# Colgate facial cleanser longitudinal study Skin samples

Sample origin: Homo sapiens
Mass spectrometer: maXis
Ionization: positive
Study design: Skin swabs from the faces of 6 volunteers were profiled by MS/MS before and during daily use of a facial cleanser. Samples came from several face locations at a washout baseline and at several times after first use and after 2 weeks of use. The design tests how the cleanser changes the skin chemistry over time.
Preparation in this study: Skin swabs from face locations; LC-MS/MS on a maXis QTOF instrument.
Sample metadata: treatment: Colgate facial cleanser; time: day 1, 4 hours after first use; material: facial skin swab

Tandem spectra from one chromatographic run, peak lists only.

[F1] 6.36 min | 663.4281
{125.097, 5}
{161.135, 6}
{175.156, 4}
{184.073, 10}
{209.122, 6}
{214.230, 5}
{227.130, 15}
{230.148, 5}
{244.159, 4}
{245.141, 18}
{313.275, 24}
{361.247, 4}
{365.137, 7}
{403.306, 4}
{411.337, 4}
{456.318, 4}
{463.257, 5}
{483.377, 9}
{489.305, 6}
{661.455, 26}
{661.896, 11}
{663.430, 100}

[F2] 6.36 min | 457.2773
{89.056, 34}
{94.064, 35}
{99.042, 77}
{120.965, 41}
{145.100, 46}
{149.131, 37}
{154.130, 37}
{177.119, 44}
{195.137, 53}
{215.138, 97}
{257.097, 39}
{275.107, 100}
{275.170, 62}
{276.090, 38}
{282.255, 37}
{293.205, 35}
{305.172, 41}
{305.199, 46}
{377.321, 81}
{438.407, 38}
{454.338, 37}
{455.368, 35}

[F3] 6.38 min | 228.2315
{95.086, 10}
{117.110, 7}
{119.086, 5}
{151.070, 6}
{153.089, 4}
{171.141, 5}
{191.180, 5}
{209.130, 7}
{209.153, 10}
{210.148, 5}
{228.235, 100}

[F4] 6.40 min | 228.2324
{102.096, 7}
{125.098, 10}
{129.121, 6}
{150.129, 6}
{151.106, 3}
{209.189, 4}
{228.234, 100}

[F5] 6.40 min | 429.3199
{109.105, 4}
{137.083, 3}
{146.107, 3}
{151.048, 3}
{153.086, 4}
{189.135, 4}
{310.310, 3}
{324.329, 100}
{325.335, 19}
{326.334, 8}
{329.213, 3}
{330.292, 3}
{347.156, 3}
{383.169, 4}
{386.305, 3}
{395.310, 3}
{411.305, 4}
{411.934, 3}
{427.267, 3}
{427.304, 3}
{427.399, 23}
{429.323, 94}

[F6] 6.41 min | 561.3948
{85.107, 5}
{97.104, 5}
{132.044, 4}
{137.096, 4}
{163.078, 5}
{178.101, 4}
{189.126, 5}
{207.174, 5}
{247.139, 5}
{249.035, 4}
{267.164, 10}
{297.201, 6}
{308.187, 5}
{352.260, 4}
{361.238, 6}
{375.214, 4}
{379.211, 5}
{405.311, 4}
{415.226, 6}
{450.307, 5}
{559.350, 7}
{561.402, 100}

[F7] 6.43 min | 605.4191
{93.071, 6}
{109.100, 6}
{117.090, 5}
{119.087, 6}
{133.087, 4}
{167.073, 8}
{177.087, 5}
{183.097, 7}
{189.125, 4}
{193.121, 9}
{195.092, 5}
{224.134, 4}
{277.187, 5}
{281.162, 4}
{293.170, 5}
{297.199, 4}
{331.164, 5}
{351.185, 4}
{437.309, 6}
{585.421, 6}
{603.367, 6}
{605.421, 100}

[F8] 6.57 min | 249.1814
{125.090, 26}
{129.998, 13}
{165.131, 11}
{169.120, 24}
{177.124, 8}
{192.140, 14}
{214.120, 9}
{245.108, 18}
{249.178, 100}

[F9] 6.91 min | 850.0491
{191.104, 5}
{273.154, 3}
{299.924, 4}
{327.165, 4}
{416.301, 4}
{431.932, 4}
{515.267, 19}
{516.273, 7}
{523.955, 4}
{543.967, 7}
{559.276, 6}
{560.281, 5}
{563.955, 3}
{583.967, 4}
{635.965, 4}
{675.985, 16}
{807.997, 100}
{809.003, 16}
{809.997, 3}
{847.528, 4}
{848.533, 6}
{850.045, 40}

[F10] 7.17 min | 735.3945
{239.180, 2}
{243.124, 2}
{285.278, 3}
{313.277, 3}
{337.116, 3}
{339.292, 4}
{347.261, 4}
{394.262, 3}
{398.339, 2}
{411.319, 4}
{435.303, 4}
{444.337, 2}
{615.461, 5}
{616.450, 3}
{617.449, 3}
{634.459, 3}
{635.477, 3}
{655.500, 4}
{656.508, 4}
{732.489, 3}
{733.465, 10}
{735.394, 100}

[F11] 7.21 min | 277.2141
{120.044, 45}
{138.048, 71}
{149.128, 50}
{161.133, 86}
{163.114, 100}
{165.122, 69}
{167.107, 58}
{180.147, 45}
{207.132, 84}
{231.174, 59}
{233.139, 85}
{237.227, 87}

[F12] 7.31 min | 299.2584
{83.083, 6}
{95.085, 8}
{97.100, 7}
{109.101, 17}
{111.118, 6}
{121.102, 11}
{123.117, 15}
{125.130, 6}
{135.120, 13}
{137.134, 16}
{163.149, 5}
{207.213, 6}
{219.209, 44}
{220.218, 10}
{237.221, 100}
{238.228, 9}
{253.221, 7}
{271.228, 11}
{281.249, 8}
{283.262, 12}
{285.240, 6}
{299.260, 50}

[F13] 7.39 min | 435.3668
{89.061, 9}
{125.136, 7}
{126.095, 7}
{133.085, 48}
{151.096, 18}
{156.181, 8}
{177.114, 21}
{195.124, 10}
{197.225, 11}
{203.181, 9}
{221.140, 9}
{239.150, 86}
{240.153, 40}
{247.168, 7}
{247.202, 7}
{279.148, 7}
{285.275, 16}
{330.184, 7}
{391.346, 18}
{409.347, 7}
{433.311, 8}
{435.372, 100}

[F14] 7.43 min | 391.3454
{89.061, 4}
{97.100, 3}
{131.099, 4}
{133.087, 29}
{143.103, 4}
{149.028, 4}
{150.040, 4}
{151.093, 11}
{152.099, 4}
{154.083, 6}
{177.111, 17}
{195.123, 54}
{196.104, 4}
{203.131, 4}
{207.096, 3}
{225.189, 6}
{251.051, 10}
{285.255, 4}
{285.277, 5}
{350.271, 4}
{363.260, 5}
{391.343, 100}

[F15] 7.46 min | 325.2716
{93.068, 5}
{95.087, 7}
{121.099, 7}
{138.099, 3}
{147.115, 2}
{149.136, 5}
{161.134, 2}
{172.124, 2}
{179.142, 4}
{181.163, 2}
{227.202, 3}
{231.220, 4}
{237.218, 3}
{243.208, 3}
{245.236, 2}
{261.221, 2}
{263.236, 4}
{264.243, 5}
{279.234, 13}
{280.229, 3}
{289.287, 2}
{325.269, 100}

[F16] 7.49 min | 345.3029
{83.075, 32}
{95.087, 26}
{109.106, 53}
{125.097, 36}
{125.130, 23}
{135.849, 21}
{149.099, 25}
{151.074, 20}
{151.149, 22}
{163.075, 24}
{164.055, 22}
{179.185, 21}
{208.153, 21}
{235.247, 46}
{253.227, 30}
{253.256, 75}
{271.265, 36}
{272.283, 26}
{276.193, 23}
{326.295, 27}
{327.295, 100}
{328.314, 47}

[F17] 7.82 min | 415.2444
{95.045, 3}
{95.089, 5}
{97.064, 18}
{115.040, 5}
{115.074, 10}
{165.046, 4}
{181.092, 3}
{185.182, 3}
{197.082, 5}
{227.200, 5}
{265.166, 3}
{267.275, 6}
{353.190, 4}
{357.256, 3}
{379.287, 4}
{381.329, 7}
{381.359, 4}
{387.326, 3}
{396.311, 4}
{413.263, 5}
{413.312, 4}
{415.243, 100}

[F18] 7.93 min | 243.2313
{97.098, 2}
{103.073, 8}
{111.082, 8}
{117.090, 7}
{171.076, 7}
{187.092, 6}
{215.201, 15}
{216.198, 6}
{243.234, 100}

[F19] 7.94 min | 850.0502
{185.119, 5}
{223.109, 5}
{255.129, 7}
{277.146, 9}
{305.210, 6}
{319.947, 7}
{337.105, 7}
{431.315, 10}
{441.256, 13}
{448.298, 6}
{459.369, 6}
{469.958, 6}
{543.954, 7}
{563.971, 8}
{675.985, 19}
{705.423, 6}
{808.009, 100}
{809.002, 17}
{815.130, 5}
{847.501, 9}
{848.550, 8}
{850.050, 48}

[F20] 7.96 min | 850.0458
{166.034, 7}
{245.938, 11}
{267.153, 7}
{319.930, 8}
{327.289, 9}
{328.972, 7}
{329.983, 7}
{389.919, 7}
{396.317, 8}
{429.262, 34}
{430.262, 9}
{441.258, 52}
{509.323, 10}
{579.423, 7}
{675.971, 24}
{808.000, 100}
{808.985, 14}
{809.999, 9}
{846.525, 8}
{847.554, 16}
{847.630, 13}
{850.049, 59}

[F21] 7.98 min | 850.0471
{165.091, 6}
{175.110, 7}
{227.922, 6}
{237.984, 6}
{256.112, 7}
{264.169, 6}
{319.934, 8}
{327.194, 6}
{353.207, 7}
{429.249, 9}
{441.263, 12}
{442.272, 6}
{451.948, 9}
{482.006, 6}
{522.991, 6}
{543.953, 7}
{544.966, 6}
{675.975, 12}
{808.007, 100}
{809.000, 22}
{847.581, 9}
{850.053, 52}

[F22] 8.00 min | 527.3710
{163.091, 45}
{172.121, 56}
{175.153, 52}
{187.142, 66}
{189.168, 39}
{202.162, 39}
{217.160, 78}
{221.148, 48}
{245.143, 47}
{259.140, 38}
{283.257, 43}
{357.238, 51}
{390.320, 39}
{407.336, 61}
{449.334, 97}
{467.361, 100}
{468.358, 86}
{507.419, 51}
{508.428, 46}
{524.394, 38}
{525.388, 94}
{527.376, 58}

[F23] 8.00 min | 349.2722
{95.085, 30}
{112.082, 31}
{155.110, 58}
{197.014, 100}
{198.142, 61}
{217.146, 63}
{266.232, 86}
{293.134, 71}
{304.198, 72}
{315.170, 59}
{331.264, 91}
{347.254, 53}
{347.279, 44}

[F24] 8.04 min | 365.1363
{149.022, 6}
{150.015, 4}
{165.094, 6}
{175.146, 2}
{189.159, 7}
{262.262, 4}
{277.177, 6}
{307.259, 6}
{321.176, 4}
{321.215, 3}
{322.353, 5}
{363.282, 37}
{365.139, 100}

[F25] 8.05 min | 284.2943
{85.101, 31}
{109.098, 5}
{123.075, 23}
{127.150, 26}
{155.166, 34}
{156.178, 19}
{169.201, 20}
{185.161, 21}
{187.167, 21}
{219.205, 11}
{225.257, 14}
{240.134, 29}
{240.234, 67}
{243.233, 100}
{244.246, 31}
{249.105, 21}
{253.204, 20}
{265.253, 29}
{269.249, 24}
{282.209, 15}
{282.287, 25}

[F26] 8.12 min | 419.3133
{119.084, 9}
{123.082, 11}
{125.060, 11}
{140.080, 11}
{147.111, 9}
{157.088, 11}
{177.164, 5}
{195.104, 6}
{199.148, 12}
{247.144, 9}
{296.255, 7}
{375.213, 4}
{386.269, 7}
{399.321, 7}
{408.729, 4}
{417.331, 6}
{419.315, 100}

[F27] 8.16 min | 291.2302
{123.078, 10}
{125.097, 12}
{147.115, 13}
{167.100, 3}
{275.169, 8}
{275.265, 6}
{289.015, 4}
{289.142, 4}
{289.218, 6}
{291.232, 100}

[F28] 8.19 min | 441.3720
{95.086, 23}
{109.103, 17}
{157.099, 15}
{159.120, 19}
{161.137, 16}
{179.110, 13}
{203.184, 13}
{219.176, 13}
{221.106, 13}
{223.203, 13}
{243.208, 13}
{255.204, 20}
{261.236, 15}
{269.228, 12}
{271.232, 13}
{273.258, 12}
{313.165, 16}
{323.227, 17}
{425.334, 17}
{438.236, 13}
{439.326, 28}
{441.375, 100}

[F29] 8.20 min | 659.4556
{93.067, 2}
{117.088, 2}
{125.127, 1}
{164.151, 1}
{177.115, 1}
{187.093, 1}
{191.099, 1}
{209.154, 1}
{221.140, 1}
{263.054, 1}
{267.174, 2}
{289.219, 1}
{311.289, 3}
{313.288, 2}
{333.184, 1}
{375.184, 1}
{433.323, 1}
{473.318, 1}
{569.466, 1}
{656.432, 1}
{657.445, 4}
{659.458, 100}

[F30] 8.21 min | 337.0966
{109.102, 4}
{121.100, 10}
{125.129, 8}
{179.167, 2}
{187.110, 6}
{205.068, 4}
{277.165, 3}
{277.207, 4}
{291.185, 5}
{335.132, 4}
{335.181, 11}
{335.277, 5}
{337.098, 100}

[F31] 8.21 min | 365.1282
{95.080, 4}
{117.092, 7}
{177.114, 4}
{239.251, 4}
{269.092, 4}
{283.248, 4}
{303.290, 4}
{305.199, 5}
{311.189, 3}
{318.168, 5}
{324.302, 2}
{333.267, 4}
{334.297, 4}
{348.325, 9}
{363.170, 8}
{363.282, 11}
{363.330, 6}
{365.128, 100}

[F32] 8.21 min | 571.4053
{92.059, 4}
{95.084, 3}
{109.099, 3}
{125.136, 3}
{135.117, 3}
{144.072, 3}
{149.132, 3}
{207.127, 3}
{267.261, 3}
{268.263, 6}
{271.206, 4}
{285.273, 3}
{286.272, 4}
{295.190, 5}
{320.212, 3}
{327.132, 3}
{354.184, 4}
{536.403, 3}
{552.428, 4}
{569.301, 3}
{569.421, 3}
{571.408, 100}

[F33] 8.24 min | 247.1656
{124.084, 100}
{124.108, 10}
{125.069, 16}
{125.089, 25}
{150.976, 2}
{165.108, 12}
{177.068, 9}
{206.135, 11}
{232.109, 9}

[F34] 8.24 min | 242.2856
{85.065, 100}
{143.108, 70}
{227.198, 58}

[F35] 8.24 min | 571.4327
{93.073, 33}
{102.092, 39}
{107.078, 34}
{129.007, 34}
{151.109, 41}
{161.125, 33}
{173.130, 33}
{215.032, 33}
{215.173, 39}
{217.156, 34}
{239.182, 33}
{267.263, 100}
{272.245, 37}
{273.158, 33}
{281.156, 40}
{287.141, 34}
{289.139, 60}
{297.174, 38}
{317.172, 73}
{394.338, 35}
{418.317, 36}
{569.402, 100}

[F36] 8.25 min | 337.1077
{95.082, 16}
{97.102, 9}
{99.082, 10}
{123.075, 9}
{137.129, 11}
{161.134, 9}
{163.147, 11}
{173.131, 7}
{197.132, 9}
{221.225, 7}
{248.129, 9}
{256.236, 5}
{258.858, 4}
{277.161, 8}
{293.280, 7}
{296.289, 8}
{298.282, 6}
{335.147, 10}
{335.217, 8}
{335.250, 7}
{335.271, 6}
{337.106, 100}

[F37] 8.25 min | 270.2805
{97.101, 12}
{111.106, 6}
{160.118, 12}
{197.093, 3}
{220.214, 6}
{233.107, 7}
{237.232, 7}
{238.235, 9}
{251.134, 7}
{270.281, 100}

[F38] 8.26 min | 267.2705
{85.100, 70}
{95.089, 79}
{109.091, 68}
{123.109, 52}
{150.139, 83}
{194.209, 79}
{205.158, 26}
{211.096, 100}
{219.201, 64}
{228.227, 55}

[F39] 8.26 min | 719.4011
{93.071, 3}
{197.045, 3}
{215.178, 3}
{227.070, 3}
{235.098, 4}
{239.237, 3}
{279.123, 3}
{279.193, 3}
{288.138, 3}
{305.161, 3}
{307.267, 3}
{379.319, 3}
{409.277, 3}
{427.343, 3}
{599.455, 7}
{600.461, 3}
{703.507, 4}
{716.477, 4}
{716.582, 3}
{717.482, 8}
{717.521, 9}
{719.400, 100}

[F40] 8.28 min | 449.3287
{101.064, 62}
{109.053, 13}
{119.084, 76}
{123.118, 44}
{163.074, 51}
{175.109, 86}
{180.106, 54}
{183.107, 70}
{186.121, 64}
{195.141, 47}
{231.209, 37}
{234.161, 33}
{251.109, 30}
{251.234, 51}
{262.168, 44}
{317.242, 80}
{384.327, 51}
{391.325, 29}
{429.386, 37}
{433.333, 43}
{446.409, 41}
{447.324, 100}

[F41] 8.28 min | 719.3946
{96.086, 3}
{189.132, 4}
{205.167, 3}
{227.192, 4}
{247.205, 3}
{281.188, 3}
{297.228, 3}
{314.253, 3}
{317.202, 3}
{349.181, 3}
{354.228, 4}
{354.367, 3}
{383.229, 3}
{390.256, 3}
{576.475, 3}
{599.438, 7}
{701.481, 4}
{716.441, 3}
{716.520, 4}
{717.482, 9}
{717.543, 8}
{719.395, 100}

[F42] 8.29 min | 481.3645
{100.116, 10}
{107.084, 9}
{177.093, 8}
{199.136, 8}
{206.091, 10}
{213.158, 11}
{223.054, 8}
{231.124, 7}
{231.176, 8}
{251.095, 11}
{251.121, 9}
{251.238, 6}
{255.225, 9}
{295.124, 7}
{297.094, 7}
{465.416, 7}
{466.371, 10}
{466.406, 8}
{479.324, 16}
{479.355, 14}
{479.415, 8}
{481.362, 100}

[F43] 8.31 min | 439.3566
{107.090, 9}
{109.104, 8}
{115.075, 5}
{149.063, 9}
{161.131, 5}
{165.092, 5}
{173.125, 5}
{175.148, 8}
{177.093, 5}
{187.152, 5}
{203.176, 5}
{225.227, 5}
{227.194, 5}
{233.157, 10}
{234.131, 6}
{255.237, 9}
{257.226, 7}
{287.239, 8}
{288.247, 7}
{311.265, 6}
{437.349, 7}
{439.361, 100}

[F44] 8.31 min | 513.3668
{81.019, 37}
{81.033, 52}
{95.090, 23}
{97.099, 23}
{109.105, 23}
{115.117, 93}
{117.081, 35}
{117.100, 100}
{173.149, 98}
{173.165, 87}
{175.119, 39}
{175.146, 46}
{193.118, 21}
{231.162, 52}
{231.207, 28}
{232.218, 23}
{233.143, 32}
{233.199, 20}
{257.248, 43}
{289.241, 24}
{307.265, 21}
{511.424, 22}

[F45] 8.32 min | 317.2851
{97.099, 28}
{109.100, 38}
{110.104, 36}
{127.116, 100}
{131.060, 29}
{137.142, 37}
{141.128, 42}
{149.144, 39}
{151.102, 52}
{154.132, 37}
{163.124, 33}
{167.033, 31}
{173.143, 34}
{177.182, 46}
{201.167, 60}
{203.194, 63}
{217.202, 29}
{233.236, 28}
{235.212, 54}
{265.185, 26}
{299.277, 81}
{300.289, 65}

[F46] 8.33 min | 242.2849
{123.079, 4}
{143.075, 5}
{176.089, 5}
{205.193, 5}
{242.286, 100}

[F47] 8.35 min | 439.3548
{138.089, 7}
{161.126, 6}
{163.076, 10}
{168.096, 14}
{169.158, 9}
{173.136, 7}
{185.132, 7}
{205.154, 11}
{226.164, 9}
{233.160, 9}
{239.238, 7}
{282.220, 6}
{342.269, 7}
{350.161, 7}
{405.357, 6}
{420.371, 9}
{421.362, 7}
{423.355, 9}
{424.367, 10}
{437.285, 7}
{437.371, 14}
{439.360, 100}

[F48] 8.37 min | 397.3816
{95.088, 100}
{109.100, 87}
{123.085, 50}
{123.118, 49}
{135.121, 80}
{141.088, 43}
{159.114, 48}
{161.118, 42}
{163.150, 74}
{175.142, 89}
{179.179, 46}
{189.176, 45}
{193.189, 47}
{227.076, 52}
{229.198, 47}
{251.118, 44}
{255.216, 43}
{257.224, 54}
{261.265, 50}
{262.238, 48}
{296.312, 46}
{395.370, 100}

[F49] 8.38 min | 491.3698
{95.045, 6}
{109.105, 5}
{133.087, 7}
{147.084, 7}
{163.114, 7}
{177.123, 8}
{189.083, 8}
{197.118, 6}
{203.146, 6}
{207.173, 5}
{233.114, 54}
{235.129, 31}
{236.136, 20}
{304.234, 5}
{313.200, 9}
{315.231, 7}
{394.316, 5}
{430.380, 5}
{475.369, 6}
{488.460, 7}
{489.354, 67}
{491.365, 100}

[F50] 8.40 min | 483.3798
{93.068, 30}
{97.058, 24}
{101.055, 17}
{129.052, 27}
{141.093, 15}
{163.116, 16}
{191.105, 16}
{193.108, 24}
{203.143, 15}
{211.136, 88}
{276.869, 6}
{277.223, 6}
{286.273, 16}
{311.305, 22}
{404.775, 7}
{413.283, 20}
{480.405, 21}
{481.386, 37}
{481.416, 30}
{483.383, 100}

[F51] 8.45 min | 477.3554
{149.099, 13}
{164.154, 7}
{179.146, 8}
{207.076, 7}
{223.151, 7}
{233.173, 10}
{243.239, 8}
{248.236, 9}
{249.067, 19}
{254.138, 9}
{268.187, 10}
{275.193, 8}
{285.217, 7}
{291.189, 8}
{307.102, 8}
{309.112, 7}
{362.179, 12}
{443.239, 8}
{460.278, 11}
{474.325, 20}
{475.330, 36}
{477.355, 100}

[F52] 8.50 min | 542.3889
{81.033, 24}
{101.100, 11}
{115.094, 28}
{115.115, 81}
{117.094, 80}
{173.131, 18}
{173.158, 100}
{174.154, 11}
{175.136, 40}
{185.136, 12}
{214.159, 33}
{231.199, 51}
{233.179, 43}
{243.176, 13}
{251.185, 10}
{272.697, 13}
{289.237, 17}
{291.220, 12}
{307.255, 12}
{369.267, 17}
{429.287, 11}
{485.353, 13}

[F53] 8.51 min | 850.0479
{167.101, 4}
{167.142, 5}
{179.103, 5}
{181.123, 5}
{184.119, 5}
{193.121, 5}
{227.927, 6}
{245.931, 4}
{258.964, 5}
{276.152, 6}
{299.928, 6}
{313.128, 4}
{395.237, 5}
{441.985, 6}
{451.957, 5}
{543.959, 7}
{675.988, 21}
{770.474, 5}
{808.000, 100}
{809.013, 26}
{847.581, 7}
{850.041, 44}

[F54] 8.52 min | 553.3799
{107.087, 6}
{115.111, 24}
{117.093, 5}
{161.133, 6}
{173.153, 15}
{207.079, 6}
{257.277, 5}
{297.316, 6}
{299.266, 6}
{302.209, 5}
{427.263, 5}
{522.240, 5}
{533.460, 7}
{536.403, 5}
{537.439, 6}
{550.385, 7}
{550.410, 7}
{550.603, 6}
{551.369, 8}
{551.438, 8}
{553.385, 100}

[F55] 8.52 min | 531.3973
{101.093, 8}
{115.074, 8}
{115.110, 37}
{117.090, 100}
{118.096, 14}
{167.042, 4}
{173.157, 44}
{174.158, 9}
{175.135, 30}
{176.141, 12}
{181.085, 4}
{223.103, 4}
{231.200, 8}
{233.176, 26}
{252.190, 6}
{291.217, 17}
{292.224, 6}
{327.250, 4}
{367.265, 4}
{407.298, 11}
{529.332, 4}
{529.403, 5}

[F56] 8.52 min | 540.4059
{81.031, 13}
{115.112, 79}
{116.114, 12}
{117.091, 56}
{173.155, 100}
{174.161, 8}
{175.134, 22}
{191.159, 10}
{214.157, 9}
{231.195, 35}
{233.174, 44}
{249.207, 15}
{251.185, 13}
{282.279, 36}
{283.285, 8}
{291.214, 8}
{311.217, 9}
{339.292, 9}
{429.288, 14}
{487.323, 11}
{537.534, 16}
{538.544, 19}

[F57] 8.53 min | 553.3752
{81.028, 9}
{115.110, 28}
{117.087, 12}
{121.100, 9}
{125.094, 9}
{129.050, 8}
{132.104, 8}
{151.147, 8}
{173.155, 12}
{175.105, 8}
{209.117, 9}
{214.151, 9}
{231.190, 11}
{241.131, 8}
{249.205, 8}
{411.331, 9}
{532.466, 8}
{550.620, 16}
{551.368, 16}
{551.431, 12}
{551.618, 16}
{553.374, 100}

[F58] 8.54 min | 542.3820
{81.029, 17}
{101.095, 11}
{115.070, 14}
{115.109, 70}
{117.088, 66}
{118.095, 18}
{135.099, 17}
{159.134, 16}
{173.150, 100}
{174.154, 27}
{175.129, 60}
{191.157, 14}
{231.191, 12}
{233.167, 22}
{267.188, 12}
{307.243, 12}
{347.268, 21}
{371.244, 14}
{372.225, 13}
{387.262, 13}
{429.276, 39}
{485.356, 13}

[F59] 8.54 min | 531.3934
{101.094, 20}
{115.072, 12}
{115.111, 61}
{117.089, 100}
{118.089, 14}
{173.150, 72}
{175.129, 69}
{177.145, 8}
{205.080, 9}
{231.190, 17}
{233.168, 40}
{234.177, 7}
{240.137, 7}
{249.096, 9}
{273.147, 8}
{280.265, 8}
{291.211, 22}
{309.227, 9}
{408.301, 12}
{425.306, 12}
{511.440, 8}
{529.382, 8}

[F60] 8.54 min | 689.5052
{109.099, 26}
{111.088, 29}
{117.093, 47}
{146.104, 37}
{163.096, 25}
{227.179, 24}
{231.177, 34}
{238.273, 26}
{250.275, 27}
{265.138, 35}
{269.216, 27}
{278.260, 32}
{309.196, 31}
{328.216, 28}
{375.191, 40}
{388.178, 24}
{409.346, 31}
{429.255, 25}
{522.926, 24}
{686.529, 31}
{687.454, 100}
{687.557, 36}

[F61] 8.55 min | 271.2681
{87.044, 6}
{96.088, 6}
{103.070, 6}
{113.044, 12}
{117.090, 12}
{131.104, 5}
{163.135, 5}
{210.027, 7}
{223.220, 7}
{225.203, 4}
{243.240, 55}
{244.222, 8}
{244.244, 10}
{254.204, 3}
{255.213, 8}
{261.244, 16}
{262.232, 7}
{263.254, 5}
{271.266, 100}

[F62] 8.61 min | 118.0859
{117.075, 9}
{118.063, 12}
{118.089, 100}
{118.125, 28}

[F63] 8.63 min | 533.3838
{97.105, 54}
{101.077, 47}
{111.082, 53}
{135.108, 65}
{173.152, 75}
{202.179, 66}
{219.201, 44}
{221.156, 51}
{251.039, 44}
{272.260, 47}
{276.268, 50}
{280.272, 100}
{281.260, 56}
{283.231, 52}
{284.257, 45}
{296.260, 86}
{297.254, 50}
{307.122, 63}
{516.463, 55}
{516.498, 68}
{517.473, 56}
{531.362, 76}
